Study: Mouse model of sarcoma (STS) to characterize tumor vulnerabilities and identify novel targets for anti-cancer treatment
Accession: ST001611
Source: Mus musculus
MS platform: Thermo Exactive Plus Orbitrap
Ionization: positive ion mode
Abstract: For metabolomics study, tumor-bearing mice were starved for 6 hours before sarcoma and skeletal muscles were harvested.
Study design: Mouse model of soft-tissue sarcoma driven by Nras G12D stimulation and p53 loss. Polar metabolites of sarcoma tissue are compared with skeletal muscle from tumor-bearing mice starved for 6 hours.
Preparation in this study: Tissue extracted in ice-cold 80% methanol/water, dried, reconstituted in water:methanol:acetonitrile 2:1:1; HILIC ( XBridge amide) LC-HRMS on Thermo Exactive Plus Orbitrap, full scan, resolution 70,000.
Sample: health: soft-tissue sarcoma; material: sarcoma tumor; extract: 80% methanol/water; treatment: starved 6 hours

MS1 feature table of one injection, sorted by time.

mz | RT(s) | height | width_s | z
349.100 | 493 | 5.3e4 | 11 | -
359.157 | 493 | 5.1e4 | 6 | -
170.085 | 493 | 5.1e4 | 7 | -
130.087 | 493 | 5.0e4 | 14 | -
298.097 | 493 | 5.0e4 | 11 | -
237.028 | 493 | 4.8e4 | 5 | -
325.093 | 493 | 4.6e4 | 7 | -
253.130 | 493 | 4.5e4 | 11 | -
297.050 | 493 | 3.8e4 | 5 | -
136.048 | 493 | 3.8e4 | 16 | -
111.068 | 493 | 3.8e4 | 7 | -
429.041 | 493 | 3.4e4 | 20 | -
306.243 | 493 | 3.3e4 | 18 | -
147.022 | 493 | 3.1e4 | 9 | -
172.097 | 493 | 3.0e4 | 12 | -
283.149 | 493 | 2.5e4 | 20 | -
532.121 | 493 | 2.3e4 | 6 | -
97.040 | 493 | 2.3e4 | 12 | -
180.979 | 493 | 2.2e4 | 12 | -
266.124 | 494 | 4.7e5 | 6 | 1
213.098 | 494 | 3.0e5 | 6 | -
141.084 | 494 | 1.4e5 | 8 | -
412.185 | 494 | 1.3e5 | 7 | -
187.127 | 494 | 8.6e4 | 68 | -
249.064 | 494 | 4.5e4 | 10 | -
302.135 | 494 | 3.9e4 | 7 | -
346.198 | 494 | 3.2e4 | 8 | -
170.087 | 494 | 3.1e4 | 6 | -
162.076 | 494 | 3.1e4 | 9 | -
89.079 | 494 | 2.9e4 | 15 | -
248.113 | 494 | 2.7e4 | 6 | -
282.042 | 494 | 2.6e4 | 9 | -
120.081 | 494 | 2.3e4 | 12 | -
136.062 | 495 | 2.1e5 | 16 | -
74.097 | 495 | 2.0e5 | 65 | -
315.143 | 495 | 1.6e5 | 10 | -
367.140 | 495 | 1.4e5 | 11 | -
184.067 | 495 | 1.3e5 | 9 | -
263.147 | 495 | 6.5e4 | 12 | -
292.083 | 495 | 5.9e4 | 5 | -
